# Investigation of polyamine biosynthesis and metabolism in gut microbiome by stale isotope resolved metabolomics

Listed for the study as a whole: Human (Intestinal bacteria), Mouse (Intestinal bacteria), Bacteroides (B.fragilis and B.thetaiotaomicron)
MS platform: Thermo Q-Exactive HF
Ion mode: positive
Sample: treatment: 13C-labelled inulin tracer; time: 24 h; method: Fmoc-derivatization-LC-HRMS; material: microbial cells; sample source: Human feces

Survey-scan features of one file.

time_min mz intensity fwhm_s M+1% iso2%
21.79 279.1588 2.9e6 9 - -
21.79 106.9922 1.6e6 15 - -
21.79 140.9510 1.4e6 14 - -
21.79 176.0133 5.7e5 6 - -
21.81 115.9641 2.3e6 10 - -
21.81 117.9596 8.9e5 10 - -
21.84 129.1274 1.5e6 10 - -
21.85 299.0787 8.9e5 9 - -
21.85 107.0856 1.7e6 17 - -
21.85 149.9773 5.5e5 33 - -
21.89 121.1012 2.7e6 16 - -
21.89 87.0922 7.3e5 3 - -
21.89 85.0765 6.6e5 2 - -
21.89 83.0609 6.5e5 2 - -
21.89 117.0911 5.6e5 33 - -
21.90 98.5124 9.8e5 2 - -
21.90 146.9612 7.2e5 6 - -
21.91 136.0214 1.7e6 5 - -
21.91 87.0809 1.4e6 16 - -
21.91 161.0958 5.2e5 33 - -
21.91 85.0653 1.5e6 10 - -
21.91 123.1168 8.9e5 17 - -
21.91 87.0445 8.0e5 20 - -
21.91 149.1323 5.1e5 33 - -
21.94 143.1429 1.2e6 17 - -
21.94 127.1117 9.7e5 17 - -
21.94 97.0651 6.6e5 28 - -
21.95 148.9768 6.3e5 5 - -
21.96 101.0964 2.4e6 7 - -
21.96 87.0809 1.5e6 1 - -
21.96 123.0789 6.7e5 3 - -
21.96 85.0401 5.1e5 5 - -
21.96 92.0625 1.3e6 4 9 -
21.96 91.0546 7.8e5 4 - -
21.96 106.0779 6.4e5 4 11 -
21.97 83.0861 1.6e6 3 - -
21.97 181.0645 1.3e6 29 - -
21.97 300.0602 1.2e6 20 - -
21.97 127.1117 1.1e6 6 - -
21.97 299.0786 9.5e5 6 - -
21.97 355.0691 7.9e5 23 30 -
21.97 87.0809 1.4e6 6 - -
21.97 301.0579 8.3e5 20 - -
22.00 99.5125 3.0e6 3 - -
22.00 140.9511 2.0e6 4 - -
22.00 90.0554 1.9e6 3 - -
22.00 143.9589 1.8e6 2 - -
22.00 159.9690 1.5e6 3 - -
22.00 100.5103 1.3e6 3 - -
22.00 117.9596 1.2e6 3 - -
22.00 116.9720 1.1e6 2 - -
22.00 108.5177 1.1e6 5 - -
22.00 184.9854 1.1e6 2 - -
22.00 114.9564 1.0e6 2 - -
22.00 106.0501 9.0e5 3 - -
22.00 118.0864 8.1e5 1 - -
22.00 139.9878 7.9e5 2 - -
22.00 161.9694 7.5e5 3 - -
22.00 145.9540 6.8e5 3 - -
22.00 102.1280 6.1e5 1 - -
22.00 140.9955 5.1e5 2 - -
22.00 182.9850 5.1e5 4 - -
22.00 154.9666 5.0e5 4 - -
22.00 118.9675 5.0e5 2 - -
22.00 116.0527 2.8e6 33 - -
22.00 101.0964 2.5e6 4 - -
22.00 115.1119 1.9e6 6 9 -
22.00 97.1015 1.5e6 13 - -
22.00 85.0653 1.5e6 16 7 -
22.00 93.0703 1.4e6 7 10 -
22.00 95.0859 1.2e6 13 - -
22.00 111.1170 1.1e6 13 - -
22.00 102.0633 6.3e5 18 - -
22.01 87.0922 8.4e5 3 - -
22.01 85.0765 6.8e5 3 - -
22.02 98.5124 1.7e6 3 - -
22.02 83.0609 7.2e5 2 - -
22.02 148.9769 6.1e5 6 - -
22.03 282.0497 1.3e6 2 - -
22.03 283.0469 6.9e5 2 - -
22.04 176.0133 5.6e5 6 - -
22.04 136.0214 1.7e6 6 - -
22.04 106.9922 1.7e6 2 - -
22.05 121.1012 2.9e6 14 - -
22.05 224.0627 1.3e6 33 - -
22.05 372.1005 1.0e6 31 - -
22.05 119.0856 8.1e5 33 12 -
22.05 103.0756 6.4e5 13 - -
22.05 133.1010 6.0e5 33 - -
22.05 124.0869 5.8e5 25 - -
22.05 145.1221 5.6e5 33 - -
22.05 109.1013 1.0e6 18 - -
22.08 279.1588 2.8e6 10 - -
22.08 137.1323 1.6e6 33 14 -
22.08 298.0811 1.3e6 19 - -
22.08 123.0441 7.6e5 33 - -
22.09 115.9642 2.4e6 1 - -
22.09 131.1623 9.9e5 9 - -
22.09 139.1116 1.7e6 27 11 -
22.09 205.0857 1.4e6 10 - -
22.09 111.0806 5.2e5 33 - -
22.10 99.5126 2.1e6 2 - -
22.10 130.0079 1.7e6 9 - -
22.10 136.0214 1.7e6 2 - -
22.10 127.1117 1.0e6 11 - -
22.10 113.0962 7.9e5 18 - -
22.10 100.5103 7.7e5 2 - -
22.10 102.0916 5.7e5 13 - -
22.11 101.0964 2.4e6 2 - -
22.11 115.1119 1.9e6 11 - -
22.11 129.1274 1.6e6 15 10 -
22.11 87.0809 1.6e6 11 - -
22.11 225.0425 1.1e6 8 - -
22.11 123.1169 1.1e6 16 11 -
22.11 121.0649 8.1e5 30 - -
22.11 143.1065 6.3e5 31 9 -
22.12 373.0969 6.4e5 10 26 -
22.12 75.0267 5.4e5 33 - -
22.12 126.9555 5.5e5 9 - -
22.12 76.0399 5.2e5 2 - -
22.13 90.0554 2.7e6 1 - -
22.13 88.0762 2.2e6 1 - -
22.13 130.9663 2.0e6 7 - -
22.13 87.0922 1.9e6 1 - -
22.13 101.0712 1.8e6 1 - -
22.13 81.0453 1.7e6 2 - -
22.13 140.9511 1.6e6 3 - -
22.13 85.0765 1.2e6 1 - -
22.13 103.0869 1.0e6 1 - -
22.13 106.0501 9.2e5 1 - -
22.13 176.9717 9.1e5 10 - -
22.13 146.9612 8.4e5 8 - -
22.13 83.0609 7.6e5 2 - -
22.13 137.0595 6.8e5 33 - -
22.13 104.0709 6.6e5 1 - -
22.13 105.1025 6.5e5 1 - -
22.13 86.0605 6.2e5 1 - -
22.13 88.0398 5.9e5 2 - -
22.13 118.0864 5.7e5 1 - -
22.13 131.0814 5.5e5 2 - -
22.13 117.0660 5.3e5 2 - -
22.14 101.0964 2.3e6 2 - -
22.14 136.0214 1.7e6 3 - -
22.14 83.0861 1.5e6 7 - -
22.15 115.9642 2.4e6 2 - -
22.15 117.9596 1.0e6 2 - -
22.15 116.9720 8.7e5 2 - -
22.15 98.9617 6.1e5 2 - -
22.16 143.1429 1.2e6 10 - -
22.16 214.0893 1.1e6 33 - -
22.16 111.1170 1.0e6 4 - -
22.16 225.0601 9.5e5 33 - -
22.17 129.1274 1.4e6 4 - -
22.17 98.5124 9.7e5 3 - -
22.17 105.0531 9.7e5 5 - -
22.17 80.0500 7.0e5 5 6 -
22.18 391.2836 1.0e6 12 - -
22.18 121.0658 5.2e5 3 - -
22.19 115.9642 1.2e6 2 - -
22.19 99.0557 5.3e5 2 - -
22.20 282.0497 1.2e6 2 - -
22.21 141.9585 2.8e6 5 - -
22.22 149.0448 8.1e5 3 - -
22.22 101.0712 6.5e5 1 - -
